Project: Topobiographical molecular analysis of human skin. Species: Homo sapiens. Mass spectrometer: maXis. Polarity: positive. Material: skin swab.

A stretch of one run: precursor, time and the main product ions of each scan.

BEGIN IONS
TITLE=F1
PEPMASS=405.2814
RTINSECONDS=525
121.0266 107
149.0217 999
150.0242 90
247.1239 76
251.0452 148
261.1176 55
307.1809 52
337.0943 52
END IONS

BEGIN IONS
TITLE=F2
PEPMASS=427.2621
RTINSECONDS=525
123.1154 471
251.9534 471
273.0378 490
285.1537 603
287.1245 566
366.1248 622
390.8056 471
407.3629 471
425.2849 924
425.3582 999
END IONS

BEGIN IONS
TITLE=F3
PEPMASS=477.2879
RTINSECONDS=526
107.0873 131
174.1059 126
177.0855 126
196.9989 251
217.1944 141
241.1590 136
337.1479 523
338.1530 162
475.2889 387
475.3719 999
END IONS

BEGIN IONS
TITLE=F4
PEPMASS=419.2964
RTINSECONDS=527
121.0257 338
125.1289 233
127.1458 254
129.0504 243
149.0205 999
167.0326 227
217.1575 365
255.1931 217
401.2152 349
417.1839 729
END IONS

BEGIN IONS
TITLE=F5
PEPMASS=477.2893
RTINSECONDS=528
167.9930 84
172.1100 96
175.0140 147
196.9946 132
223.0851 96
337.1515 999
338.1526 184
435.3607 107
475.2867 187
475.3748 496
END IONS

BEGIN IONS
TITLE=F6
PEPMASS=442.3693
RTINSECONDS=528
145.1195 49
163.1275 58
175.0131 246
245.2229 58
263.2347 83
264.2421 44
307.2605 999
308.2653 143
309.2728 118
425.3579 72
END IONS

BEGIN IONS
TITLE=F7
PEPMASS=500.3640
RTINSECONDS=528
157.0044 42
175.0143 999
176.0170 74
193.0229 79
199.1659 40
315.1695 223
316.1724 81
455.3292 126
END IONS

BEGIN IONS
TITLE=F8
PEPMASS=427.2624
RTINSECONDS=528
104.0701 220
121.1009 181
197.9733 189
214.9820 204
221.1532 197
307.2594 999
308.1680 197
308.2676 393
424.1902 197
425.2882 417
END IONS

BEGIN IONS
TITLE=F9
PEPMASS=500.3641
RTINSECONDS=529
175.0135 999
176.0172 133
193.0242 60
315.1687 260
316.1751 61
455.3264 147
456.3316 42
END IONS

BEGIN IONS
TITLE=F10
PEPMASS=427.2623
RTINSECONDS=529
116.0611 276
149.1300 413
153.1236 298
173.1025 322
231.2109 322
307.2640 459
308.2594 471
409.3442 999
425.1487 344
425.2898 849
END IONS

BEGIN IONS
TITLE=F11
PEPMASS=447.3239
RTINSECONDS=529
117.0506 674
123.1132 558
149.0184 488
191.1707 465
226.9470 511
269.2404 511
320.2197 720
365.1360 999
366.1194 511
393.3448 535
END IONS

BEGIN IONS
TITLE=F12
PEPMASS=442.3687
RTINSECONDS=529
163.1309 82
175.0135 999
176.0193 131
177.0219 110
205.2590 67
299.1786 154
300.1788 97
301.1528 100
307.2616 425
308.2652 133
END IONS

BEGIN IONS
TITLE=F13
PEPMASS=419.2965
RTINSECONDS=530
121.0256 148
127.1474 260
149.0216 999
150.0258 83
167.0321 122
171.1355 111
256.1945 71
293.1729 96
401.2151 68
417.1875 95
END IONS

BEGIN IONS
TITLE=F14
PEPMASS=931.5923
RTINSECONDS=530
175.0138 103
196.9947 107
337.1511 180
455.3268 54
475.3677 63
477.3087 999
478.3123 278
479.3151 61
END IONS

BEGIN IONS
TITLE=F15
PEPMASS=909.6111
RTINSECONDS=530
175.0136 999
176.0169 94
315.1690 350
316.1733 76
455.3263 461
456.3290 114
END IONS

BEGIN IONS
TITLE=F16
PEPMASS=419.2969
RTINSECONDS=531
127.1458 211
149.0221 999
150.0262 162
167.0354 157
171.1354 103
255.1878 105
293.1745 132
401.2169 135
402.2231 97
417.1857 464
END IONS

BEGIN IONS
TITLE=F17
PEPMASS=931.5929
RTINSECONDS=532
196.9964 42
337.1496 74
456.3274 42
477.3092 999
478.3108 273
END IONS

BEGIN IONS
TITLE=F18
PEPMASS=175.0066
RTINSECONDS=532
95.0464 749
96.0511 999
155.0980 820
157.0061 892
END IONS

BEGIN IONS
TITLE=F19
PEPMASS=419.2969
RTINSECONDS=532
121.0267 148
127.1468 185
129.0544 76
149.0217 999
150.0247 160
167.0327 156
255.1915 101
293.1695 146
294.1751 78
401.2126 83
END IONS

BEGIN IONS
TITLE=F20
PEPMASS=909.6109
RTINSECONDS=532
175.0135 999
176.0175 54
315.1693 352
316.1729 67
455.3247 406
456.3294 98
END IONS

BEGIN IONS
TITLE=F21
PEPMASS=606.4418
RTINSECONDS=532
115.1098 208
231.1945 223
423.3549 227
495.2932 607
496.2922 313
589.4086 227
597.9546 623
598.4544 999
598.9632 204
600.4337 251
END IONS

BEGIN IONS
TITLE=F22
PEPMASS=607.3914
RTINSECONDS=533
115.1094 508
173.1512 999
175.1309 257
185.1308 199
214.1534 330
231.1925 456
233.1704 257
243.1736 237
269.7172 237
272.1925 250
END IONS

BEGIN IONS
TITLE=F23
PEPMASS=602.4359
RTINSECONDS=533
111.0428 162
129.0519 209
215.1245 250
327.2498 999
328.2536 241
343.1728 208
345.2619 185
455.3011 150
473.3074 219
585.4308 278
END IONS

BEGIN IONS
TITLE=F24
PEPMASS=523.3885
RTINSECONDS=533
98.9803 136
124.9952 77
145.1210 219
175.0113 71
243.0975 633
244.1035 84
383.2530 999
384.2575 98
479.3159 209
521.2100 301
END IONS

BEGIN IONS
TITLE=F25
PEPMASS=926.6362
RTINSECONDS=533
175.0139 912
196.9935 92
315.1697 255
455.3255 866
456.3275 333
477.3070 999
478.3145 100
922.0058 244
923.0132 244
924.0158 80
END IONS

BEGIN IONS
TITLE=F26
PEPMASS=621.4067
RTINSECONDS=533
173.1505 533
233.1740 386
290.7302 426
298.7408 360
330.2442 373
365.1287 373
402.2507 373
477.3079 466
619.4102 999
619.5225 373
END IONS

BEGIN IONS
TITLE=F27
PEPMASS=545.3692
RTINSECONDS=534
146.9890 316
185.1147 683
218.9970 304
265.0792 784
315.1670 367
405.2266 405
455.3206 329
477.3068 999
478.3153 468
479.3243 405
END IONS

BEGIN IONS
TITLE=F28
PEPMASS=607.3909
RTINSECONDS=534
115.1103 427
173.1520 999
185.1328 296
214.1532 494
231.1940 477
233.1718 247
243.1736 297
269.7158 221
272.1955 287
289.2342 232
END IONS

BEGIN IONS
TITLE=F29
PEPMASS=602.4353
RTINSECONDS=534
101.0566 326
111.0431 341
173.1533 432
215.1246 454
231.1915 545
233.1722 291
327.2501 999
343.1753 323
473.3090 316
585.4335 473
END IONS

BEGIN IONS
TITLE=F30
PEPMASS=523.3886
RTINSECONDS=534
98.9829 52
124.9983 53
145.1214 189
187.0355 76
243.0977 561
244.1019 147
383.2515 999
384.2550 255
479.3176 93
521.2087 208
END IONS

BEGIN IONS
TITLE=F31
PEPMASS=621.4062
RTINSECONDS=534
128.0524 239
152.0675 230
224.0958 239
347.2805 301
474.3237 239
478.3103 248
568.1243 265
601.4485 256
618.4943 371
619.4077 999
END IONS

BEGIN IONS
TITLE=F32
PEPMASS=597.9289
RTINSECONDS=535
141.1117 999
173.1511 436
174.1551 187
179.0680 187
197.0772 192
225.0737 406
231.1958 199
269.7210 257
411.2707 275
595.4313 265
END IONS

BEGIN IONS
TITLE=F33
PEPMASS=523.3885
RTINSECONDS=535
101.0923 55
145.1197 281
146.1243 63
243.0969 999
244.1011 66
383.2527 977
384.2574 259
385.2570 58
479.3118 72
521.2114 203
END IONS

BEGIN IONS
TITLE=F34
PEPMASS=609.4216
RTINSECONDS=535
173.1507 287
269.7158 141
597.9522 337
598.4534 278
598.9595 142
600.9229 198
606.4665 999
606.9673 908
607.4160 281
607.4691 615
END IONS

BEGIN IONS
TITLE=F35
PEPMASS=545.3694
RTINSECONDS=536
120.9674 171
149.1300 142
159.0373 130
185.1139 999
265.0766 638
266.0895 130
315.1700 225
405.2364 177
406.2256 213
477.3088 431
END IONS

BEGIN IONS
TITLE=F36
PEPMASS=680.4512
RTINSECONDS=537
327.0759 339
337.1016 288
365.1328 599
383.1378 662
384.1441 181
439.2003 561
440.2026 232
495.2630 199
663.4528 999
664.4551 401
END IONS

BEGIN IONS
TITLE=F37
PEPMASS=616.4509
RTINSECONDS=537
111.0416 515
129.0516 430
255.1942 568
327.2505 972
329.1550 451
455.2947 410
473.3084 484
474.3082 357
599.4476 999
600.4516 673
END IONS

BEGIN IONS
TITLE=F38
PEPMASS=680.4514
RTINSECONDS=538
327.0740 349
328.0794 166
337.1017 199
365.1332 637
383.1380 626
384.1400 175
439.2019 550
495.2662 189
663.4523 999
664.4579 507
END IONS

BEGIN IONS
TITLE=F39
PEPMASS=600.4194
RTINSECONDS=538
133.0626 293
161.0574 327
225.0742 729
255.1933 225
281.1350 423
299.1469 999
327.2507 363
411.2716 855
412.2731 230
523.3961 276
END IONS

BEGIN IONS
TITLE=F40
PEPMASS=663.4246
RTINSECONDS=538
251.0442 361
307.1082 191
327.0751 948
328.0764 334
383.1404 999
384.1417 400
439.2003 578
440.2044 224
495.2609 158
607.3870 501
END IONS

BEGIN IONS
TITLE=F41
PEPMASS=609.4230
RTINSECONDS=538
115.1116 146
173.1511 189
231.1923 181
597.9515 295
598.4535 407
606.4033 204
606.4651 882
606.9718 999
607.4133 249
607.4683 688
END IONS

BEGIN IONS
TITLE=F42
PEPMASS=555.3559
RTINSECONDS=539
97.0611 54
102.1301 54
105.0317 305
106.0356 146
123.0428 80
177.0892 999
178.0951 204
192.9506 56
193.0583 54
255.1922 51
END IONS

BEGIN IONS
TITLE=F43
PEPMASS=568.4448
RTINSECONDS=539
145.1190 126
150.1028 79
214.1549 79
243.1003 226
257.1492 76
383.2560 200
384.2597 85
523.4090 999
524.4157 285
525.4193 85
END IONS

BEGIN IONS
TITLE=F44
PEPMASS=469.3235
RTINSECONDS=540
175.0139 999
176.0144 48
193.0234 51
315.1693 166
455.3235 107
END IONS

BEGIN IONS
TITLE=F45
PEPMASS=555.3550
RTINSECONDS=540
105.0322 356
177.0890 999
178.0927 233
179.0948 56
END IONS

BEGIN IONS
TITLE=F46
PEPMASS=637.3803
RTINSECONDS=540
97.0963 974
117.0901 674
175.1266 775
185.1141 725
233.1724 999
365.1296 849
633.4736 700
634.4298 725
635.4400 775
635.7424 749
END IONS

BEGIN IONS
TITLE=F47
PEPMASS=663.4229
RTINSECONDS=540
269.2452 166
307.1083 190
327.0781 999
328.0778 310
383.1410 887
384.1420 252
439.1980 639
440.2051 159
607.3861 565
608.3989 244
END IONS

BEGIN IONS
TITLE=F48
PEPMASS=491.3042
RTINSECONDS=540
105.0316 413
176.0234 396
216.9306 362
341.1096 362
351.1563 999
351.1842 517
352.1621 362
421.3223 430
451.3584 465
489.4299 379
END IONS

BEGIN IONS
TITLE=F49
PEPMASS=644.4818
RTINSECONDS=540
255.2297 971
256.2324 541
269.2413 597
297.2768 583
309.2757 999
331.1516 486
365.1328 472
405.3148 541
607.4801 513
642.4904 555
END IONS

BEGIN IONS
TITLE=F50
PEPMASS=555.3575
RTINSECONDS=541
105.0322 265
123.0419 72
177.0895 999
178.0925 227
179.0962 43
END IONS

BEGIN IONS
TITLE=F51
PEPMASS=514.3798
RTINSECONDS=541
105.0301 138
175.0136 999
177.0888 303
193.0207 83
315.1659 293
329.1837 187
377.1868 78
469.3427 212
470.3518 148
477.3102 269
END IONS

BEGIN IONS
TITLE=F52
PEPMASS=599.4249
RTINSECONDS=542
111.0430 305
129.0527 319
177.0893 603
178.0928 186
255.1943 694
264.1198 340
313.2337 224
327.2515 999
338.1938 245
345.2623 221
END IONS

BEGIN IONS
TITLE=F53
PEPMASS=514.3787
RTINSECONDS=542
109.0632 96
175.0132 999
176.0167 69
177.0923 127
315.1683 342
329.1841 248
330.1902 69
377.1926 148
469.3396 165
477.3086 150
END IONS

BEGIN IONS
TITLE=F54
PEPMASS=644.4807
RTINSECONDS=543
133.0842 147
185.1521 176
255.2293 999
269.2456 162
283.2592 539
295.2576 201
309.2766 279
327.2597 147
390.9474 147
640.9390 235
END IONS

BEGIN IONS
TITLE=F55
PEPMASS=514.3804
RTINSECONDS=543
175.0137 999
177.0880 203
181.0474 125
199.0572 107
255.1205 422
315.1703 175
329.1849 181
469.3420 305
470.3450 91
477.3113 95
END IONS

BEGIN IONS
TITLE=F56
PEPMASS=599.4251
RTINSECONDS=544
101.0586 223
111.0421 249
129.0537 346
177.0894 613
255.1932 760
256.1984 203
327.2507 999
328.2531 367
345.2624 249
473.3104 233
END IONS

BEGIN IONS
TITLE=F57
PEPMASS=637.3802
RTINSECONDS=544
115.1101 652
117.0887 461
173.1498 793
175.1295 453
214.1521 999
231.1929 631
233.1726 375
243.1734 390
272.1936 475
635.4683 439
END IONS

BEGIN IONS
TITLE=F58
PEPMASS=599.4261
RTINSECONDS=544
129.0532 554
177.0877 748
178.0910 247
183.1026 271
201.1082 247
255.1932 854
313.2310 275
327.2510 999
328.2538 295
455.2972 259
END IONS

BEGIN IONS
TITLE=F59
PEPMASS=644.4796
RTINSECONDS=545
235.0578 375
253.0691 864
254.0744 270
255.2291 999
271.0779 624
283.2593 584
309.2803 330
383.2027 300
496.3307 255
640.9425 460
END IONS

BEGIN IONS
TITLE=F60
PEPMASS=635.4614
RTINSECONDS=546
115.1104 360
117.0897 151
173.1518 539
233.1719 235
283.2620 188
626.9733 999
627.4745 808
627.9783 185
629.4534 218
629.9553 166
END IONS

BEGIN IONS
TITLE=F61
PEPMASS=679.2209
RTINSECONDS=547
117.0893 43
283.2622 108
337.1016 568
338.1047 97
365.1340 999
366.1359 397
367.1430 47
621.4296 43
664.4406 62
END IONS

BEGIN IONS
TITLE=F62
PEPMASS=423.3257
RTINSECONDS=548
121.0287 329
149.0221 947
150.0248 776
171.1340 552
220.1756 316
337.0983 855
365.1346 999
407.3431 408
408.3694 342
421.2255 618
END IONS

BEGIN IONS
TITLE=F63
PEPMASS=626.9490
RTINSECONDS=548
115.1107 305
117.0891 230
173.1528 569
231.1960 237
298.7367 256
613.4642 230
623.4399 999
624.4388 605
625.1198 177
625.4442 177
END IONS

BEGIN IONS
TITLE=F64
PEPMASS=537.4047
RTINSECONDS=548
124.9994 339
145.1236 446
187.0327 366
239.1594 633
243.0963 910
365.1317 383
383.2482 999
384.2610 410
397.2712 803
535.3894 348
END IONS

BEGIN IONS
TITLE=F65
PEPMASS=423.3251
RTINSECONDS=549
121.0966 469
135.0017 363
157.0703 363
273.0217 363
285.2671 621
337.1016 999
339.1154 379
354.2399 348
365.1418 515
378.3224 545
END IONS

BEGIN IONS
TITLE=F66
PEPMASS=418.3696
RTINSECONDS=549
121.0266 54
145.1205 60
149.0214 72
163.1336 68
239.2282 51
283.2608 999
284.2656 267
337.0988 54
401.2130 102
401.3504 97
END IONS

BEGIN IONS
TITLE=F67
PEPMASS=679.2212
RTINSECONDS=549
283.2609 46
337.1021 471
338.1031 89
365.1347 999
366.1363 249
367.1413 56
END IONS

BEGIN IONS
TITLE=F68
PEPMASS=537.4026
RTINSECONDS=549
105.0317 160
123.0427 139
145.1213 291
177.0896 999
178.0932 213
179.0967 188
243.0977 258
383.2503 524
384.2486 164
397.2701 348
END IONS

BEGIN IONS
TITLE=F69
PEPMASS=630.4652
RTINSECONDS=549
129.0519 228
173.1505 290
283.2608 325
284.2638 183
289.2372 172
341.2662 999
342.2722 258
343.2708 226
613.4681 679
614.4693 177
END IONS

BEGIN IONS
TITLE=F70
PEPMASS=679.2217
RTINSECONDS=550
337.1024 463
338.1067 190
365.1331 999
366.1375 234
367.1376 75
END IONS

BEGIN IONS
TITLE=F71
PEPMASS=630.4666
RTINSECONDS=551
101.0578 150
111.0415 241
173.1517 160
215.1256 162
255.1927 190
283.2603 215
341.2660 999
487.3265 320
613.4672 411
614.4657 292
END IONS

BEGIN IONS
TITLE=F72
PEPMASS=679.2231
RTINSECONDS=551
283.2602 106
337.1021 462
338.1037 111
365.1336 999
366.1365 251
676.6027 52
END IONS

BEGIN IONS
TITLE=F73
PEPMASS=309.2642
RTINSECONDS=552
107.0873 734
113.0628 705
155.1030 764
194.0762 734
201.1046 999
202.1151 676
223.9707 676
238.9072 676
241.2113 734
307.1546 676
END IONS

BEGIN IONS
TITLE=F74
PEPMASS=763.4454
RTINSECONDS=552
117.0871 57
283.2606 137
284.2644 57
291.2118 55
337.1027 400
338.1046 113
365.1425 55
449.3562 999
450.3605 340
451.3587 57
END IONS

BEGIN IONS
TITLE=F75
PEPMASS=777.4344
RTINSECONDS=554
105.0322 315
175.0096 229
177.0919 258
375.1153 205
377.1940 352
378.1964 340
399.1755 475
400.1745 213
417.1834 999
775.5446 205
END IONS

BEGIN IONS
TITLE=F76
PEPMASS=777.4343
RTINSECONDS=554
105.0309 338
177.0910 398
193.0229 199
365.1324 240
375.1116 162
377.1931 209
378.1933 202
399.1749 273
417.1871 999
497.1476 159
END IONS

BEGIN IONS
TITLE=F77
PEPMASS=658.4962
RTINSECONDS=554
269.2486 999
273.8270 415
297.2755 493
309.2793 908
341.2666 428
342.2711 545
365.1282 480
459.3666 441
613.4645 428
641.5659 467
END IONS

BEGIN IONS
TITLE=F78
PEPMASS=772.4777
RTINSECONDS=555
105.0324 210
111.0425 108
117.0891 86
177.0887 318
377.1944 999
378.1946 235
417.1834 109
636.4427 79
755.4845 339
756.4870 206
END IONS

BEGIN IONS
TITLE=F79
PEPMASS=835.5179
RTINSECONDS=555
117.0898 468
173.1627 198
283.2588 198
365.1336 999
366.1333 404
563.3480 213
709.4122 503
831.6069 312
832.1196 248
833.5294 369
END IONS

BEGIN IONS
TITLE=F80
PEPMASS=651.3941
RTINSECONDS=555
115.0736 45
117.0893 45
323.2921 63
337.1021 999
338.1053 84
339.1156 45
648.5718 43
END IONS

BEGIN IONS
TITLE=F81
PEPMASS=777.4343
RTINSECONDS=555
105.0312 412
123.0450 291
177.0904 308
327.1184 246
377.1937 320
378.1991 279
399.1757 283
417.1864 999
418.1857 404
756.4850 250
END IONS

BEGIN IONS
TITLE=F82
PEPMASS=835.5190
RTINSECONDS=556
111.0460 271
309.2802 516
365.1342 999
437.2129 258
495.2953 311
509.3062 364
563.3508 251
709.4076 337
832.6137 232
833.5353 417
END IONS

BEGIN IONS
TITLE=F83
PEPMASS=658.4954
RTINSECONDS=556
105.0745 210
185.1360 217
269.2452 814
289.2410 276
307.2579 361
309.2747 999
341.2599 250
613.4663 368
655.5078 263
656.4937 473
END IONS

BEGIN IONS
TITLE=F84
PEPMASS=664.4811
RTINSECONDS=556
115.1116 717
117.0878 461
173.1529 999
269.2424 453
365.1344 922
366.1384 564
655.9998 965
656.4970 862
661.5197 658
662.4557 444
END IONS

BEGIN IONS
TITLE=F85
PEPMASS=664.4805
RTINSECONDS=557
115.1109 462
117.0892 562
173.1511 568
269.2416 343
365.1314 530
655.9882 999
656.4952 518
658.4706 325
658.9692 300
659.4722 368
END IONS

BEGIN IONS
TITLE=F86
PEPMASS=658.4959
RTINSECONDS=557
117.0902 245
231.1877 226
269.2398 573
309.2762 999
341.2697 283
342.2814 245
365.1313 219
411.3633 374
613.4754 309
656.4921 258
END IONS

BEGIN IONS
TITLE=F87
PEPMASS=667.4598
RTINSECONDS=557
115.1105 73
173.1517 106
175.1287 89
233.1695 90
325.1891 79
655.9931 91
656.4916 195
664.5076 999
665.0089 796
665.5123 546
END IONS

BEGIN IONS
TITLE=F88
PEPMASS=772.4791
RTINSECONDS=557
105.0322 182
123.0414 116
177.0902 343
337.1045 98
338.1099 102
377.1942 999
378.1999 252
755.4848 586
756.4830 461
770.6127 109
END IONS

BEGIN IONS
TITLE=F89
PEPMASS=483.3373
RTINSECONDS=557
105.0317 83
141.1113 338
175.0138 999
176.0167 140
177.1121 86
248.1277 80
315.1751 77
329.1837 102
365.1443 77
465.3757 160
END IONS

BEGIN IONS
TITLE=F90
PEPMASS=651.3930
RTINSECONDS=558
337.1022 999
338.1051 255
339.1053 48
647.4869 58
647.5386 65
648.4861 121
649.4647 141
649.5383 193
END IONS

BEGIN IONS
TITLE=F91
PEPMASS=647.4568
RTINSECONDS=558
221.1426 100
253.2140 94
283.2662 123
309.2726 97
337.1026 999
338.0998 146
621.4224 83
644.5673 100
645.4465 137
645.5100 97
END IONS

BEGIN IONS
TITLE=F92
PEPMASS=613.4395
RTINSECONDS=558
101.0607 133
111.0430 197
129.0530 130
255.1925 210
309.2759 413
310.2803 170
341.2643 999
342.2695 311
343.2690 148
415.3442 157
END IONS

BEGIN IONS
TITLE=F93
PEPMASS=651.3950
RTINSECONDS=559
173.1483 59
195.1498 54
337.1008 999
338.1040 276
424.7925 55
439.0346 57
647.4882 66
648.4896 147
649.4711 111
649.5390 131
END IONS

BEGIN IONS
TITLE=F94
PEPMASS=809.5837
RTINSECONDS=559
115.1091 516
117.0895 500
173.1522 794
175.1289 303
283.2613 999
309.2731 287
337.1052 287
341.2670 278
365.1345 590
807.5400 671
END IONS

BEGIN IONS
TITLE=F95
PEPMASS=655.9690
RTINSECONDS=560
115.1098 457
141.1116 385
173.1509 999
231.1956 967
269.7203 594
309.2802 438
327.7590 438
339.1073 464
405.3196 412
652.4230 424
END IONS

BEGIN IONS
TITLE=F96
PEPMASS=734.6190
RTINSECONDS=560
117.0908 160
143.1055 230
177.1068 190
255.2298 999
256.2339 379
283.2612 520
284.2671 439
337.1045 200
373.7731 160
592.1143 145
END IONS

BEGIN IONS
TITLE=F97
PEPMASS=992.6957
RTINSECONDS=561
147.1160 513
149.1350 594
163.1098 513
277.2122 972
295.2271 851
335.2148 999
351.2486 702
535.3645 473
645.4683 689
685.4622 932
END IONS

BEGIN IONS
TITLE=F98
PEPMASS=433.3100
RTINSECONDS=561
121.0253 54
149.0209 999
150.0238 126
161.1126 42
179.1020 42
236.0795 45
265.1394 52
297.2747 103
365.1355 77
415.3674 54
END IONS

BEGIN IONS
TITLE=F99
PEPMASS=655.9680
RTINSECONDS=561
173.1503 999
231.1913 728
234.1741 492
301.2129 464
307.2561 485
309.2749 706
338.1071 870
652.4273 478
653.4255 471
653.5256 521
END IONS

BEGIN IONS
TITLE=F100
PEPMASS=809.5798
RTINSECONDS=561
115.1099 174
117.0887 103
173.1533 259
231.1920 153
233.1733 121
283.2600 999
284.2623 262
365.1345 219
805.6784 108
807.6340 113
END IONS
